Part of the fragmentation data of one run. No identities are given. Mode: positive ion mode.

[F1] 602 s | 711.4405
334.237 10
366.207 5
368.225 3
400.195 16
401.198 3
441.222 3
442.212 3
487.228 22
488.230 5
711.442 100

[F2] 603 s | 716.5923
123.043 16
181.084 11
193.084 13
197.084 11
334.233 11
402.193 16
489.223 22
713.446 98
714.442 57
716.590 100

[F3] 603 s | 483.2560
121.062 67
123.043 81
137.057 48
181.085 68
195.098 51
223.095 100
237.109 72
349.161 48
481.202 50
481.243 89

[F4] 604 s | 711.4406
334.236 12
366.210 6
368.223 4
400.195 18
401.198 4
487.228 28
488.229 7
489.223 3
708.494 5
711.441 100

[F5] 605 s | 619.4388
137.059 5
181.084 6
193.082 4
393.966 5
455.987 5
475.992 4
477.990 7
540.003 13
558.021 5
619.439 100

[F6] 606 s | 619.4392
123.041 7
289.935 3
293.172 3
393.971 4
477.987 4
540.004 15
558.011 3
617.425 6
617.485 4
619.439 100

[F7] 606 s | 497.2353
123.043 100
137.056 52
163.072 51
181.083 78
193.085 67
237.114 70
251.124 51
253.105 51
325.158 50
494.566 61

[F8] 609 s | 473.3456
121.063 3
123.044 3
181.087 4
197.081 4
209.079 8
239.090 3
255.116 3
471.260 3
471.335 5
473.345 100

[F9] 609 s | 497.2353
123.042 100
137.058 54
177.091 52
179.070 51
237.111 65
251.127 46
267.123 46
295.156 44
494.565 49
495.256 70

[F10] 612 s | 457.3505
123.042 7
137.056 3
139.074 2
193.085 4
197.080 5
267.125 3
269.138 4
454.362 4
455.324 2
457.352 100

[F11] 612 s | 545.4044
123.042 10
137.057 4
181.084 2
209.076 2
237.112 6
283.114 2
543.317 3
543.403 4
543.482 3
545.403 100

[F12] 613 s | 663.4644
123.042 9
137.059 4
195.101 4
197.077 4
237.112 7
293.136 4
381.192 4
661.402 5
661.513 5
663.466 100

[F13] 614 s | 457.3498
121.065 4
123.042 8
125.020 3
137.059 3
209.080 6
223.094 3
251.126 3
255.121 3
455.228 3
457.350 100

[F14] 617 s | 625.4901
123.043 4
137.057 3
179.067 3
207.099 3
209.079 4
323.149 3
540.004 3
622.031 23
623.032 7
625.490 100

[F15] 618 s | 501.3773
123.042 10
195.102 3
197.082 2
223.096 3
237.112 6
255.124 3
311.151 2
499.280 2
499.364 3
501.379 100

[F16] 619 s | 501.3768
123.041 7
181.086 4
195.100 3
197.075 3
209.083 2
223.096 4
237.110 4
253.108 3
255.122 4
501.377 100

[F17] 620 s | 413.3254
123.043 7
193.086 4
195.099 5
205.086 4
207.098 3
209.078 4
223.095 8
251.088 4
281.142 4
413.325 100

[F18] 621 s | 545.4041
123.042 3
181.086 3
197.080 4
209.078 4
235.136 3
237.109 3
255.124 2
543.396 4
543.476 3
545.402 100

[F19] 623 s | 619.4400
347.304 11
348.292 6
393.308 7
617.523 100
619.440 26

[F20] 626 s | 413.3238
123.042 8
123.082 3
181.084 4
207.100 3
209.080 10
223.101 3
235.136 3
295.120 3
411.206 5
413.326 100

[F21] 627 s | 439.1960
121.062 71
123.041 100
193.083 65
197.084 55
209.081 55
237.113 80
251.125 83
267.124 80
309.132 71
437.215 93

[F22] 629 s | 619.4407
123.043 6
181.085 3
193.082 3
209.078 3
211.095 3
540.008 6
558.020 3
617.449 3
617.523 18
619.440 100

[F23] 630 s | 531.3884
123.043 2
137.057 2
181.083 2
197.079 2
209.080 2
267.123 2
529.269 2
529.362 2
529.460 45
531.388 100

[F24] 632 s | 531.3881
123.042 4
137.056 1
181.084 1
197.079 1
209.079 1
211.094 2
251.128 1
529.380 3
529.459 26
531.388 100

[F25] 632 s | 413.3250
121.061 2
123.043 6
181.081 3
193.085 4
207.099 3
209.079 9
255.124 3
411.192 3
411.372 2
413.326 100

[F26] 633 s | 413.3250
123.042 4
137.057 3
179.105 3
193.082 3
209.080 6
223.095 4
253.107 3
411.202 4
411.314 3
413.325 100

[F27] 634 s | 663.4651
123.041 5
179.073 3
181.081 4
211.096 3
237.109 3
329.153 3
660.531 3
661.391 4
661.445 3
663.464 100

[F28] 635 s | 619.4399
123.042 4
137.057 2
195.101 3
295.150 2
540.002 5
558.009 2
617.342 2
617.428 4
617.528 5
619.439 100

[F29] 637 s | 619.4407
123.042 3
137.060 3
181.083 3
211.096 2
237.110 2
540.009 2
617.371 2
617.435 2
617.522 6
619.440 100

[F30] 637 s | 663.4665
123.043 7
137.058 4
181.086 4
195.099 3
237.110 5
265.106 3
271.118 3
661.340 4
661.458 5
663.466 100

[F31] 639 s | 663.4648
123.043 7
137.057 3
181.084 5
195.099 5
237.107 4
255.122 3
321.173 3
323.146 3
661.412 4
663.465 100

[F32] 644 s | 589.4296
123.042 4
181.084 3
193.085 3
197.075 3
251.123 2
345.151 2
587.300 2
587.423 4
587.502 9
589.429 100

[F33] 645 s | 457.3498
123.041 4
137.058 3
179.070 2
181.089 2
197.077 3
209.079 4
255.118 4
455.230 4
455.332 2
457.350 100

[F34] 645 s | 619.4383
181.087 4
193.086 3
197.080 3
209.081 3
237.111 3
329.159 3
540.001 3
617.431 4
617.518 3
619.440 100

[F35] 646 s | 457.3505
123.041 6
137.056 6
193.084 4
195.099 2
209.078 4
223.096 3
237.109 3
455.264 3
455.354 3
457.349 100

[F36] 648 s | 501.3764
123.042 6
137.059 2
179.067 2
181.084 4
197.079 3
237.112 3
251.124 2
267.119 2
311.147 2
501.377 100

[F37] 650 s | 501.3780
123.042 4
138.066 2
177.092 2
181.084 3
195.100 3
197.079 2
223.096 2
237.113 2
499.254 2
501.377 100

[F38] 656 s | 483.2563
123.041 100
137.058 57
179.069 52
181.084 72
209.078 75
223.094 58
235.132 56
237.111 96
295.153 44
483.259 59

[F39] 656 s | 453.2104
123.043 100
163.072 43
181.083 47
191.069 62
209.079 68
223.100 54
265.108 41
267.126 44
277.141 42
453.215 52

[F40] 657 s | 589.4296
123.042 10
137.060 5
181.083 2
197.079 3
211.096 2
237.109 3
329.154 3
529.457 3
587.498 5
589.429 100

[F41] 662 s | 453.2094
123.040 65
137.057 55
163.075 42
181.083 76
209.079 100
223.096 41
235.132 53
267.121 42
325.164 47
453.215 66

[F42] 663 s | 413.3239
123.041 6
193.081 3
209.079 7
223.094 6
237.111 3
255.117 4
267.119 3
279.122 4
411.250 4
413.323 100

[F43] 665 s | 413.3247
123.042 7
137.057 3
181.083 4
209.079 5
223.095 3
237.108 3
251.093 3
255.121 2
267.123 2
413.324 100

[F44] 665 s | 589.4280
123.042 5
193.083 3
197.080 5
209.080 3
211.094 3
249.114 2
587.331 3
587.468 4
587.499 4
589.428 100

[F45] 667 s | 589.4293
123.043 2
137.057 4
181.083 3
193.085 4
223.096 3
255.122 3
267.120 3
587.398 3
587.483 4
589.429 100

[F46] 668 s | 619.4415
123.042 3
137.056 2
181.085 2
195.101 2
209.078 2
540.011 2
616.574 2
617.430 5
617.519 3
619.440 100

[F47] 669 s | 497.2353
123.042 100
181.084 69
183.064 55
195.101 46
197.079 68
209.080 78
223.096 54
237.111 61
267.123 49
309.132 56

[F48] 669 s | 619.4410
123.042 2
193.082 1
197.078 1
209.081 2
237.114 1
329.153 2
540.011 2
617.390 2
617.520 1
619.441 100

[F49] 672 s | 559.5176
123.042 4
137.057 2
163.074 2
195.098 2
197.077 2
237.110 2
557.305 2
557.398 2
557.492 4
559.518 100

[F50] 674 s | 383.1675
121.062 42
123.042 100
137.059 59
181.084 49
183.061 44
193.083 44
195.098 37
209.078 40
255.121 51
323.145 43

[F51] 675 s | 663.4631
123.043 3
181.084 3
197.081 4
249.109 3
253.136 3
309.134 3
341.153 3
661.381 3
661.451 3
663.462 100

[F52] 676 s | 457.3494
123.042 14
137.057 5
179.065 3
181.085 4
195.103 3
197.079 5
209.077 6
255.120 5
455.224 3
457.350 100

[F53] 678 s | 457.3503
123.041 6
181.086 4
193.088 2
197.077 3
209.080 4
210.078 2
251.129 2
295.153 2
455.227 2
457.351 100

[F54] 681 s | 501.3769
123.041 4
179.070 2
179.104 3
181.083 2
197.079 3
209.078 2
237.109 3
251.127 2
499.377 3
501.378 100

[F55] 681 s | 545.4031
123.042 6
137.058 1
181.082 2
197.080 2
221.080 1
237.111 2
239.088 1
295.149 2
543.389 4
545.402 100

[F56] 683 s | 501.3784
121.065 3
123.041 5
137.059 2
181.084 2
209.080 2
223.097 2
237.110 2
255.120 3
295.157 2
501.378 100

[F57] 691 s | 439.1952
121.061 68
181.084 67
193.084 76
197.079 74
209.080 82
223.095 69
237.110 69
251.088 70
267.122 63
437.219 100

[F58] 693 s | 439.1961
121.064 58
123.042 91
163.073 86
179.070 62
181.087 98
193.087 72
209.081 100
237.111 99
267.125 78
437.218 85

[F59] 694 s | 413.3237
123.041 5
179.069 3
179.103 3
181.084 6
193.126 3
209.077 3
223.101 3
237.110 4
411.197 3
413.325 100

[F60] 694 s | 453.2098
121.063 67
123.041 85
137.057 72
179.071 92
179.103 66
191.070 80
209.079 97
223.094 72
295.151 100
453.215 79

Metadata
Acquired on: maXis
Material: synthetic N-acyl amide mixture from C15:0 fatty acid
Run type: standard
Method: LC-MS/MS positive mode, maXis Q-ToF
Project: Synthetic mixtures of acyl amides
